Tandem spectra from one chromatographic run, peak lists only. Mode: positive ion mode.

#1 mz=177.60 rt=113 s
  148.93:100
  158.94:28
  120.95:21
  134.94:9
  107.04:7
  94.89:6
  159.94:5
  142.96:3
  131.01:3
  80.85:2
  92.88:2
  108.92:2
  58.81:2
  133.01:2
  115.99:1
  98.97:1

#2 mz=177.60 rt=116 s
  148.90:100
  159.96:46
  120.95:40
  158.91:32
  134.96:14
  106.91:13
  94.87:11
  130.89:10
  80.95:6
  108.94:4
  132.85:3
  92.96:2
  150.02:2
  59.95:2
  168.03:2
  135.96:1
  96.96:1
  82.94:1
  136.90:1

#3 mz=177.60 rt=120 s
  159.96:100
  148.89:79
  158.91:39
  120.95:28
  134.94:12
  130.89:11
  106.90:10
  94.90:7
  132.96:3
  135.91:3
  108.98:3
  80.87:3
  59.89:2
  119.98:2
  92.97:2
  153.88:1
  115.95:1
  167.93:1
  118.95:1
  150.05:1

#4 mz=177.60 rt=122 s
  148.90:100
  158.90:54
  159.90:31
  120.91:30
  130.86:23
  134.98:13
  106.90:11
  94.92:9
  132.89:5
  135.93:4
  167.94:3
  80.94:3
  59.79:3
  108.97:3
  120.01:3
  149.91:2
  118.96:2
  92.89:2
  156.49:2
  136.91:2
  132.00:2
  153.83:2
  99.96:2
  147.01:1
  97.03:1
  168.58:1
  143.05:1
  82.95:1

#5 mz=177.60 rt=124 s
  159.97:100
  148.90:80
  158.95:41
  120.94:26
  130.85:20
  134.91:10
  107.01:9
  94.97:7
  135.84:5
  132.93:5
  59.86:4
  120.01:3
  168.00:3
  150.02:3
  136.89:2
  80.97:2
  131.96:2
  108.97:2
  154.01:2
  168.60:1
  92.93:1
  118.99:1
  156.35:1
  146.98:1

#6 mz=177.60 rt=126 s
  148.89:100
  158.91:65
  159.91:54
  130.88:27
  120.94:25
  134.92:10
  106.90:7
  132.99:7
  94.98:6
  59.81:5
  135.95:4
  119.95:3
  149.96:3
  80.91:3
  168.11:2
  136.89:2
  108.99:2
  116.98:2
  153.92:1
  73.88:1
  92.94:1
  105.89:1
  132.04:1
  104.97:1
  119.06:1
  146.97:1

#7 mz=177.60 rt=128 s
  148.88:100
  158.93:67
  159.95:61
  130.85:34
  120.94:26
  135.02:12
  106.92:10
  94.86:8
  132.84:6
  59.81:6
  119.94:4
  167.93:3
  135.79:3
  136.85:3
  80.95:2
  108.98:2
  153.90:2
  149.89:2
  92.94:2
  156.48:2
  73.87:2
  119.04:2
  146.98:1
  147.87:1
  104.91:1
  131.98:1
  99.89:1
  133.90:1
  89.90:1
  168.58:1
  117.04:1
  105.98:1

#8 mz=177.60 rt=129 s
  148.91:100
  159.94:88
  158.91:69
  130.84:40
  120.94:29
  134.94:12
  106.98:11
  94.89:8
  132.85:7
  59.89:7
  135.83:6
  167.93:4
  119.92:4
  153.92:3
  149.97:3
  80.96:3
  109.00:2
  136.85:2
  146.96:2
  131.98:2
  118.95:2
  156.44:2
  117.96:1
  168.59:1
  92.96:1
  96.93:1
  116.97:1
  99.02:1
  73.89:1
  105.93:1

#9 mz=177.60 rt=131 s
  159.94:100
  148.89:87
  158.91:62
  130.87:40
  120.93:27
  134.97:10
  106.91:9
  94.91:8
  167.94:6
  59.90:6
  132.88:6
  135.86:4
  119.90:4
  153.88:4
  149.94:3
  156.40:3
  80.94:3
  136.93:2
  109.01:2
  93.03:2
  131.98:2
  147.01:2
  73.88:2
  98.95:1
  118.99:1
  96.95:1
  105.93:1
  133.93:1
  151.03:1

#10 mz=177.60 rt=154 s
  159.98:100
  148.90:63
  158.95:44
  130.83:30
  120.95:18
  134.97:7
  106.92:5
  132.93:5
  59.93:5
  135.79:5
  94.99:4
  167.93:3
  119.95:3
  80.98:2
  150.01:2
  93.03:1
  73.89:1
  109.06:1
  131.92:1
  154.07:1

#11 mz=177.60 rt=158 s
  159.95:100
  148.88:96
  158.93:65
  130.85:43
  120.96:29
  134.95:9
  106.90:8
  94.96:7
  132.86:7
  59.90:5
  135.79:5
  167.97:4
  120.04:3
  80.96:2
  149.98:2
  109.00:2
  146.97:2
  118.90:2
  147.89:2
  92.99:2
  153.97:1
  105.96:1
  98.96:1
  136.88:1
  132.05:1
  73.92:1
  168.66:1
  133.97:1

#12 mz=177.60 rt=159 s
  159.94:100
  148.92:60
  158.91:48
  130.85:34
  120.93:14
  134.94:6
  132.87:5
  106.90:5
  135.84:5
  59.88:4
  94.93:4
  119.94:3
  149.93:2
  167.94:2
  154.04:2
  136.92:2
  156.48:2
  168.54:2
  80.88:1
  108.97:1
  117.94:1
  131.85:1
  105.82:1

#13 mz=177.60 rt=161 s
  159.96:100
  148.90:71
  158.95:59
  130.85:34
  120.93:18
  134.93:8
  106.91:7
  132.83:6
  94.87:6
  59.91:5
  135.81:5
  167.95:4
  119.90:3
  80.92:3
  149.98:2
  156.43:2
  108.96:2
  136.86:2
  168.59:1
  92.93:1
  73.96:1
  153.99:1
  147.02:1
  131.97:1
  97.02:1
  82.87:1
  106.00:1

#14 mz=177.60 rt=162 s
  148.88:100
  159.95:91
  158.92:79
  130.84:41
  120.94:29
  134.96:12
  106.93:11
  94.86:9
  132.85:9
  59.78:7
  135.82:5
  168.07:5
  119.95:5
  80.94:4
  150.02:3
  156.44:3
  92.97:2
  119.00:2
  109.02:2
  133.99:2
  146.85:2
  96.91:2
  153.90:2
  73.94:2
  98.94:1
  131.98:1
  136.84:1
  117.02:1
  150.92:1
  100.01:1
  104.92:1

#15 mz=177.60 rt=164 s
  159.95:100
  148.90:75
  158.93:50
  120.96:25
  130.86:23
  134.97:10
  107.01:9
  94.87:8
  132.82:6
  59.91:5
  135.83:3
  80.86:3
  167.92:2
  156.65:2
  119.88:2
  108.87:2
  131.95:2
  92.94:1
  149.97:1
  154.06:1
  118.95:1
  73.94:1
  98.90:1

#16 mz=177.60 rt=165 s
  148.90:100
  159.95:92
  158.91:70
  120.93:35
  130.85:32
  134.96:14
  106.94:12
  94.90:10
  132.85:7
  59.88:5
  80.86:5
  167.93:4
  135.85:4
  119.95:3
  109.01:3
  156.44:3
  92.97:2
  147.01:2
  149.99:2
  118.98:2
  131.98:2
  96.98:1
  98.95:1
  168.49:1
  73.94:1
  153.89:1
  133.89:1
  89.99:1

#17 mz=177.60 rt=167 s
  148.89:100
  159.95:93
  158.91:68
  130.85:33
  120.94:31
  134.94:12
  106.91:10
  132.84:8
  94.91:7
  59.89:5
  167.93:4
  119.98:4
  135.89:3
  149.99:3
  80.85:3
  108.99:3
  153.90:2
  168.59:2
  156.40:2
  136.86:2
  131.97:2
  92.96:1
  146.96:1
  105.95:1
  118.89:1
  100.03:1
  140.92:1

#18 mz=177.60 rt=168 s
  159.95:100
  148.89:96
  158.92:69
  130.87:42
  120.93:26
  134.97:12
  132.86:8
  106.89:8
  94.84:6
  59.89:6
  167.93:6
  156.41:5
  135.92:5
  119.98:4
  153.86:3
  80.99:3
  149.87:3
  168.53:3
  146.99:2
  108.96:2
  73.94:2
  92.93:2
  131.92:2
  118.94:2
  154.80:2
  96.88:1
  148.37:1
  99.91:1
  136.89:1
  98.96:1
  147.70:1
  105.83:1
  89.93:1
  116.91:1

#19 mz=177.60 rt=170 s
  148.89:100
  159.95:95
  158.93:71
  130.86:50
  120.93:29
  135.04:12
  106.93:10
  94.90:9
  132.94:7
  167.96:6
  59.93:6
  135.86:5
  120.03:4
  149.97:4
  153.94:3
  80.97:3
  156.34:3
  131.90:3
  136.78:2
  168.71:2
  109.03:2
  146.97:2
  134.01:2
  147.93:2
  119.06:2
  98.91:2
  92.94:1
  73.91:1
  105.96:1
  97.00:1

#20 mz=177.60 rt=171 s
  159.96:100
  148.88:74
  158.91:55
  130.85:38
  120.95:24
  134.95:10
  106.90:8
  94.85:7
  59.80:5
  132.96:5
  135.91:4
  167.97:4
  119.97:3
  149.88:3
  80.91:3
  146.97:2
  156.45:2
  153.90:2
  131.96:2
  105.97:1
  109.04:1
  92.96:1
  136.78:1
  89.90:1
  73.92:1
  118.89:1
  96.98:1
  168.71:1

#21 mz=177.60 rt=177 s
  159.94:100
  148.91:63
  158.91:45
  130.85:25
  120.93:17
  134.95:5
  106.96:5
  94.91:5
  132.87:4
  59.81:4
  135.93:4
  167.89:3
  119.94:2
  156.59:2
  109.00:2
  168.53:1
  80.91:1
  150.00:1
  118.99:1
  73.90:1
  105.90:1
  136.92:1
  146.99:1
  89.94:1

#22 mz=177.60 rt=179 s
  148.90:100
  158.92:66
  159.94:40
  130.86:36
  120.93:29
  134.96:11
  106.92:9
  132.88:8
  94.98:7
  59.90:5
  135.92:4
  119.96:4
  80.81:3
  167.90:3
  149.96:3
  136.85:2
  92.99:2
  153.99:2
  109.03:2
  131.92:2
  146.99:1
  150.94:1
  156.47:1
  119.01:1

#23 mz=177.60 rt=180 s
  148.88:100
  158.92:48
  120.94:28
  130.89:21
  159.93:13
  134.97:12
  106.99:9
  132.85:8
  94.97:7
  135.90:4
  149.91:3
  80.91:3
  59.89:3
  136.87:3
  109.01:3
  92.97:2
  120.03:2
  168.15:2
  118.99:1
  116.98:1
  153.96:1
  156.80:1

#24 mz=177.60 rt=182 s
  148.87:100
  158.89:55
  120.94:33
  130.87:27
  159.95:23
  134.98:13
  106.88:11
  132.85:9
  94.86:8
  135.95:4
  168.09:3
  80.83:3
  92.92:2
  59.88:2
  120.00:2
  154.00:2
  108.98:2
  136.86:2
  118.98:2
  149.98:2
  96.94:1
  156.43:1
  146.92:1
  104.94:1
  132.07:1
  147.98:1

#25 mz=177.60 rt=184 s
  148.88:100
  158.92:63
  159.93:35
  120.95:31
  130.84:24
  134.95:13
  106.90:10
  132.84:8
  94.86:8
  135.81:5
  80.84:4
  167.98:4
  109.00:3
  119.96:3
  59.79:3
  153.89:2
  149.84:2
  156.41:2
  92.91:2
  136.80:2
  118.99:2
  133.97:1
  150.93:1
  98.98:1
  104.92:1
  146.90:1
  82.95:1

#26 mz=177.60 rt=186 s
  148.89:100
  158.91:55
  120.93:33
  159.96:20
  130.87:19
  134.98:13
  106.90:10
  132.85:10
  94.88:9
  135.84:4
  167.95:3
  108.99:3
  80.96:3
  156.55:3
  149.98:2
  120.04:2
  59.86:2
  92.98:2
  146.84:2
  131.92:2
  118.95:2
  154.01:1
  104.92:1
  82.94:1
  98.93:1
  136.90:1

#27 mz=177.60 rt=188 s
  148.90:100
  158.92:64
  120.93:32
  159.97:28
  130.86:20
  134.94:14
  106.94:12
  132.85:10
  94.89:9
  135.88:6
  80.85:4
  168.04:3
  109.04:3
  59.91:2
  118.97:2
  120.00:2
  156.36:2
  146.99:2
  153.92:2
  92.95:1
  98.96:1
  82.96:1
  131.92:1
  168.63:1
  96.98:1
  149.98:1

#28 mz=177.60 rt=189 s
  148.87:100
  158.89:55
  120.96:36
  130.86:24
  160.02:22
  134.97:14
  106.91:13
  94.94:10
  132.94:10
  135.83:6
  80.87:4
  168.01:4
  109.03:3
  59.89:2
  153.96:2
  92.93:2
  146.99:2
  156.47:2
  150.02:2
  132.00:2
  119.97:2
  119.00:1
  133.87:1
  96.91:1
  98.96:1
  82.99:1

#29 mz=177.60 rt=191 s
  148.89:100
  158.95:29
  120.94:28
  134.97:10
  106.93:10
  94.90:9
  130.94:3
  80.86:3
  108.95:2
  159.96:2
  92.98:2
  132.92:1

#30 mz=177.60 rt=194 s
  148.88:100
  158.92:36
  120.93:34
  134.98:12
  106.91:12
  94.93:9
  130.92:4
  159.94:3
  80.87:3
  108.90:3
  132.99:2
  92.89:2
  98.92:1

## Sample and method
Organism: Hirudo medicinalis
Acquired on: LTQ FT
Study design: Nano-DESI mass spectrometry imaging-free profiling of small metabolites directly from individual leech ganglia neurons and regions. Targeted MS/MS of selected ions was compared with commercial standards to validate identifications.
Method: targeted MS/MS
Material: P cell in ganglion
Project: Leech Ganglia small metabolites nanoDESI-MS/MS and Standards
